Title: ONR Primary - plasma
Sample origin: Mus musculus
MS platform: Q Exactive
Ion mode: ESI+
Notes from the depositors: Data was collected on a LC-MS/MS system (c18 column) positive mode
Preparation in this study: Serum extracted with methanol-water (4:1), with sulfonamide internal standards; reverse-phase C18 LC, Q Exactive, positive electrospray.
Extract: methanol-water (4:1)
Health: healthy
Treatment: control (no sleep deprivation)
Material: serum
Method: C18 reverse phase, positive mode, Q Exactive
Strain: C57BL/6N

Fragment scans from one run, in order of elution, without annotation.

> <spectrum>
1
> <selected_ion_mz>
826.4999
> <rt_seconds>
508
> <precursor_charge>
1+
│ peak_mz │ norm. int. % │
│ 59.0496 │ 5 │
│ 62.9821 │ 6 │
│ 88.9975 │ 33 │
│ 162.9068 │ 11 │
│ 329.2425 │ 100 │
│ 330.2466 │ 7 │
│ 432.1917 │ 20 │
│ 446.1715 │ 11 │
│ 826.5002 │ 15 │

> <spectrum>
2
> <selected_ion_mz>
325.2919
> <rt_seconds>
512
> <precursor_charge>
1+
│ peak_mz │ norm. int. % │
│ 75.0263 │ 59 │
│ 93.0367 │ 100 │
│ 107.0524 │ 6 │
│ 116.0527 │ 35 │
│ 233.8999 │ 4 │
│ 261.8949 │ 7 │
│ 284.2946 │ 16 │
│ 284.9106 │ 5 │
│ 325.2919 │ 34 │

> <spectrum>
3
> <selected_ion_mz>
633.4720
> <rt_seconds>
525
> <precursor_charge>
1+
│ peak_mz │ norm. int. % │
│ 59.0496 │ 25 │
│ 80.0875 │ 5 │
│ 117.0903 │ 5 │
│ 217.8387 │ 5 │
│ 251.1254 │ 11 │
│ 310.7894 │ 5 │
│ 353.2305 │ 100 │
│ 520.7299 │ 6 │
│ 633.4717 │ 50 │

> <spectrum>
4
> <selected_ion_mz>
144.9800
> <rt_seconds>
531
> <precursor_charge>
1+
│ peak_mz │ norm. int. % │
│ 62.9295 │ 22 │
│ 103.9556 │ 25 │
│ 121.9662 │ 100 │
│ 144.9822 │ 14 │

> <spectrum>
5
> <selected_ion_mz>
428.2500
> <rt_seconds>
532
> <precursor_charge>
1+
│ peak_mz │ norm. int. % │
│ 62.9296 │ 4 │
│ 69.0702 │ 5 │
│ 81.0701 │ 5 │
│ 95.0855 │ 9 │
│ 103.9557 │ 8 │
│ 121.9662 │ 91 │
│ 123.1170 │ 4 │
│ 144.9822 │ 100 │
│ 162.9693 │ 9 │
│ 205.0284 │ 8 │
│ 233.0598 │ 7 │
│ 262.8572 │ 4 │
│ 295.3155 │ 4 │

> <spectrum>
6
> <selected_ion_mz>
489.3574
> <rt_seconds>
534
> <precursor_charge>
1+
│ peak_mz │ norm. int. % │
│ 57.0703 │ 15 │
│ 67.0545 │ 54 │
│ 69.0702 │ 21 │
│ 79.0544 │ 31 │
│ 81.0700 │ 100 │
│ 83.0857 │ 23 │
│ 85.0648 │ 9 │
│ 91.0541 │ 25 │
│ 93.0700 │ 52 │
│ 95.0855 │ 91 │
│ 97.0649 │ 10 │
│ 105.0697 │ 29 │
│ 107.0489 │ 26 │
│ 107.0856 │ 33 │
│ 109.1010 │ 40 │
│ 117.0702 │ 9 │
│ 119.0857 │ 33 │
│ 121.1012 │ 66 │
│ 123.1169 │ 24 │
│ 131.0856 │ 30 │
│ 133.1009 │ 37 │
│ 135.1170 │ 47 │
│ 145.1012 │ 46 │
│ 147.1171 │ 37 │
│ 149.1324 │ 21 │
│ 157.1013 │ 26 │
│ 159.1169 │ 21 │
│ 163.1118 │ 37 │
│ 173.1326 │ 19 │
│ 193.1225 │ 17 │
│ 211.1328 │ 36 │
│ 227.1277 │ 46 │
│ 435.3242 │ 17 │
│ 453.3361 │ 19 │
│ 471.3483 │ 83 │
│ 489.3530 │ 98 │

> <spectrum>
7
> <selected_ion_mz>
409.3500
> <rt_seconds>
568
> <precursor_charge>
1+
│ peak_mz │ norm. int. % │
│ 54.9607 │ 6 │
│ 57.0704 │ 10 │
│ 67.0547 │ 6 │
│ 69.0702 │ 10 │
│ 81.0702 │ 10 │
│ 95.0858 │ 12 │
│ 97.1014 │ 9 │
│ 102.9659 │ 6 │
│ 129.0546 │ 6 │
│ 130.1592 │ 12 │
│ 145.9826 │ 5 │
│ 224.1851 │ 5 │
│ 310.3430 │ 6 │
│ 358.6761 │ 6 │
│ 368.3909 │ 9 │
│ 409.3499 │ 100 │

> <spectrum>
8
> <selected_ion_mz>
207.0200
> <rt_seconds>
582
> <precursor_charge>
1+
│ peak_mz │ norm. int. % │
│ 115.9640 │ 100 │
│ 116.9724 │ 5 │
│ 133.9745 │ 21 │
│ 156.9906 │ 22 │
│ 165.9909 │ 7 │
│ 184.0014 │ 10 │
│ 207.0173 │ 6 │

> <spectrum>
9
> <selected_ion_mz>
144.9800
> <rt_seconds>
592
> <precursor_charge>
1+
│ peak_mz │ norm. int. % │
│ 62.9294 │ 23 │
│ 103.9555 │ 15 │
│ 121.9661 │ 100 │
│ 144.9821 │ 22 │

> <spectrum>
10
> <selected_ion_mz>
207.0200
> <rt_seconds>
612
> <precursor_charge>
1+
│ peak_mz │ norm. int. % │
│ 115.9641 │ 100 │
│ 133.9746 │ 21 │
│ 156.9908 │ 21 │
│ 165.9910 │ 7 │
│ 184.0014 │ 9 │
│ 207.0177 │ 6 │

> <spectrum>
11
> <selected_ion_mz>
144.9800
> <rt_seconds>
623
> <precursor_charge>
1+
│ peak_mz │ norm. int. % │
│ 62.9295 │ 22 │
│ 103.9556 │ 15 │
│ 121.9661 │ 100 │
│ 144.9822 │ 21 │

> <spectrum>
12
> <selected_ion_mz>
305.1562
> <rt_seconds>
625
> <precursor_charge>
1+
│ peak_mz │ norm. int. % │
│ 65.0889 │ 6 │
│ 91.0541 │ 29 │
│ 192.0331 │ 6 │
│ 305.1565 │ 100 │

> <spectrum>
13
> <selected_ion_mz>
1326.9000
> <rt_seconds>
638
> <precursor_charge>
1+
│ peak_mz │ norm. int. % │
│ 57.0704 │ 21 │
│ 327.0785 │ 15 │
│ 383.1410 │ 37 │
│ 384.1436 │ 10 │
│ 439.2025 │ 65 │
│ 440.2057 │ 21 │
│ 495.2660 │ 100 │
│ 496.2696 │ 38 │
│ 551.3279 │ 48 │
│ 552.3330 │ 18 │
│ 607.3911 │ 36 │
│ 608.3915 │ 18 │
│ 663.4540 │ 19 │
│ 664.4547 │ 8 │

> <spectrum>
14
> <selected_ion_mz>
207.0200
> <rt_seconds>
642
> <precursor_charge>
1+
│ peak_mz │ norm. int. % │
│ 115.9641 │ 100 │
│ 116.9727 │ 4 │
│ 133.9746 │ 21 │
│ 156.9908 │ 22 │
│ 165.9909 │ 7 │
│ 184.0015 │ 10 │
│ 207.0178 │ 6 │

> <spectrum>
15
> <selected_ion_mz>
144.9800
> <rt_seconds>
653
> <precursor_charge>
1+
│ peak_mz │ norm. int. % │
│ 62.9295 │ 21 │
│ 103.9556 │ 16 │
│ 121.9661 │ 100 │
│ 144.9821 │ 19 │

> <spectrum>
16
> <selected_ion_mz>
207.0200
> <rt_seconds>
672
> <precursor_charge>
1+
│ peak_mz │ norm. int. % │
│ 115.9641 │ 100 │
│ 116.9725 │ 4 │
│ 133.9746 │ 23 │
│ 156.9906 │ 21 │
│ 165.9908 │ 6 │
│ 184.0015 │ 9 │
│ 207.0175 │ 6 │

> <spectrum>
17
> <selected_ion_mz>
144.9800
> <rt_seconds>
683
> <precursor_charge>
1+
│ peak_mz │ norm. int. % │
│ 62.9294 │ 21 │
│ 103.9555 │ 16 │
│ 121.9661 │ 100 │
│ 144.9821 │ 19 │
